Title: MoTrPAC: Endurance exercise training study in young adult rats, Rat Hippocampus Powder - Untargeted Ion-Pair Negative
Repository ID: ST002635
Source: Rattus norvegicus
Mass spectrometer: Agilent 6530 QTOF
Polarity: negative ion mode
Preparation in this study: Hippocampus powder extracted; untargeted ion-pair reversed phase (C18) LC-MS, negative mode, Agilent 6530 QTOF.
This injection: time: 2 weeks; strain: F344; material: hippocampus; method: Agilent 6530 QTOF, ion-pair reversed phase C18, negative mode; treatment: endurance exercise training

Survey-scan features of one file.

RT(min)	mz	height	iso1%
11.98	808.598	1.2e3	65
12.00	343.260	1.3e3	-
12.05	741.809	2.4e3	-
12.05	656.832	2.3e3	-
12.05	996.742	1.9e3	-
12.05	131.945	1.5e3	-
12.10	432.271	3.8e3	27
12.10	911.765	1.9e3	-
12.11	836.148	1.3e3	-
12.13	1141.342	3.0e3	71
12.13	357.312	1.5e3	-
12.15	1163.325	1.8e3	63
12.16	1185.307	1.1e3	92
12.18	551.033	1.4e3	-
12.18	474.978	1.3e3	-
12.18	636.012	1.3e3	-
12.18	633.032	1.2e3	-
12.19	469.029	2.3e3	-
12.19	387.026	2.1e3	-
12.19	472.004	1.8e3	-
12.19	390.002	1.6e3	-
12.19	595.994	1.3e3	-
12.21	627.018	1.7e3	-
12.21	307.996	1.2e3	-
12.21	671.983	1.1e3	-
12.23	547.990	2.1e3	-
12.24	465.988	2.8e3	-
12.24	545.016	2.6e3	25
12.24	505.002	2.4e3	-
12.24	217.003	2.1e3	-
12.24	507.976	1.6e3	-
12.24	389.240	1.6e3	-
12.24	703.005	1.6e3	-
12.24	629.991	1.4e3	-
12.24	219.977	1.2e3	-
12.24	383.984	1.2e3	-
12.26	225.927	3.7e3	-
12.26	539.000	1.7e3	-
12.26	662.991	1.5e3	39
12.26	468.961	1.3e3	-
12.26	119.035	1.2e3	-
12.28	456.995	1.9e3	-
12.28	665.965	1.5e3	-
12.28	299.006	1.4e3	-
12.28	374.993	1.3e3	-
12.28	669.009	1.3e3	-
12.28	498.988	1.3e3	-
12.29	463.013	3.7e3	-
12.29	381.009	2.2e3	-
12.29	422.999	1.6e3	-
12.29	430.328	1.4e3	-
12.29	541.973	1.2e3	-
12.29	583.962	1.1e3	-
12.31	621.000	1.3e3	-
12.33	587.004	2.1e3	-
12.33	589.979	1.7e3	-
12.33	262.977	1.2e3	-
12.33	650.814	1.1e3	-
12.38	671.980	1.2e3	-
12.41	592.954	1.5e3	-
12.41	1181.374	1.5e3	41
12.43	510.949	1.3e3	-
12.43	735.792	1.1e3	-
12.46	414.261	2.9e3	24
12.48	587.013	1.3e3	-
12.49	924.126	1.4e3	-
12.49	308.998	1.3e3	-
12.56	294.983	1.4e3	-
12.58	593.021	1.2e3	-
12.58	631.031	1.1e3	-
12.71	115.921	1.3e3	-
12.71	587.008	1.2e3	-
12.73	593.030	1.1e3	-
12.76	613.025	1.3e3	-
12.78	559.029	1.2e3	-
12.78	597.022	1.2e3	-
12.78	990.725	1.2e3	-
12.79	649.031	1.1e3	-
12.81	657.027	1.2e3	-
12.81	711.023	1.2e3	-
12.83	329.175	1.6e3	-
12.83	474.236	1.2e3	-
12.84	591.033	1.2e3	-
12.84	659.041	1.1e3	-
12.86	633.030	1.6e3	-
12.86	757.041	1.3e3	-
12.86	675.024	1.2e3	-
12.86	425.339	1.2e3	-
12.86	585.030	1.2e3	-
12.88	717.044	1.5e3	-
12.88	707.031	1.4e3	-
12.88	699.043	1.3e3	-
12.88	719.038	1.3e3	-
12.88	463.019	1.2e3	-
12.89	789.042	1.4e3	-
12.89	673.042	1.3e3	-
12.89	431.287	1.2e3	-
12.91	655.033	1.7e3	-
12.91	605.037	1.4e3	-
12.91	705.044	1.3e3	67
12.91	693.029	1.3e3	-
12.93	691.037	1.7e3	-
12.93	791.041	1.1e3	-
12.94	669.034	1.5e3	-
12.94	623.042	1.5e3	-
12.94	729.035	1.3e3	-
12.94	555.028	1.3e3	-
12.94	615.044	1.1e3	-
12.94	143.992	1.1e3	-
12.96	701.036	1.7e3	-
12.96	511.019	1.7e3	-
12.96	401.339	1.5e3	-
12.96	659.030	1.3e3	-
12.96	587.012	1.2e3	-
12.98	803.031	1.2e3	-
12.98	499.021	1.1e3	-
12.99	469.029	2.1e3	-
12.99	737.040	1.5e3	-
12.99	511.026	1.4e3	-
12.99	474.980	1.4e3	-
12.99	575.032	1.3e3	-
12.99	791.029	1.3e3	-
12.99	739.044	1.2e3	-
12.99	533.036	1.2e3	-
12.99	749.046	1.2e3	-
13.01	577.028	1.6e3	-
13.01	569.028	1.5e3	-
13.01	719.035	1.5e3	-
13.01	555.352	1.4e3	-
13.01	691.047	1.1e3	-
13.01	529.027	1.1e3	-
13.01	428.277	1.1e3	-
13.03	558.328	3.1e3	23
13.03	593.019	2.0e3	-
13.03	619.035	1.5e3	-
13.03	599.022	1.5e3	-
13.03	651.031	1.3e3	-
13.03	525.030	1.2e3	-
13.03	585.021	1.2e3	-
13.04	625.034	1.9e3	-
13.04	643.029	1.7e3	-
13.04	563.027	1.5e3	-
13.04	843.049	1.5e3	-
13.04	648.285	1.4e3	-
13.04	631.037	1.4e3	-
13.04	519.028	1.3e3	-
13.04	837.038	1.2e3	-
13.04	523.035	1.1e3	-
13.06	613.025	2.3e3	-
13.06	595.031	1.7e3	-
13.06	717.034	1.5e3	-
13.06	617.024	1.4e3	-
13.06	557.027	1.3e3	-
13.06	141.017	1.3e3	-
13.06	531.023	1.1e3	-
13.06	763.024	1.1e3	-
13.06	561.039	1.1e3	-
13.08	659.038	2.1e3	-
13.08	697.039	1.8e3	-
13.08	437.053	1.6e3	-
13.08	713.043	1.4e3	-
13.08	833.040	1.2e3	-
13.08	913.049	1.2e3	-
13.09	593.030	2.0e3	-
13.09	679.036	1.9e3	-
13.09	573.035	1.8e3	-
13.09	653.039	1.7e3	-
13.09	647.040	1.7e3	-
13.09	715.045	1.4e3	-
13.09	702.043	1.2e3	-
13.11	733.037	2.0e3	-
13.11	599.031	1.7e3	-
13.11	621.043	1.6e3	-
13.11	565.033	1.6e3	-
13.11	571.032	1.3e3	-
13.11	251.095	1.2e3	-
13.11	851.034	1.2e3	-
13.11	630.037	1.1e3	-
13.13	643.042	2.0e3	-
13.13	755.035	1.8e3	-
13.13	649.042	1.7e3	-
13.13	711.034	1.7e3	-
13.13	759.036	1.6e3	-
13.13	823.048	1.4e3	-
13.13	891.052	1.2e3	-
13.14	595.026	2.0e3	-
13.14	681.022	2.0e3	-
13.14	749.039	1.9e3	-
13.14	767.039	1.8e3	-
13.14	865.041	1.6e3	-
13.14	537.020	1.5e3	-
13.14	745.034	1.5e3	-
13.14	807.037	1.4e3	-
13.14	925.053	1.2e3	-
13.14	754.031	1.2e3	-
13.14	533.025	1.1e3	-
13.16	293.176	4.9e3	-
13.16	375.179	3.2e3	-
13.16	551.030	2.2e3	-
13.16	631.027	2.0e3	-
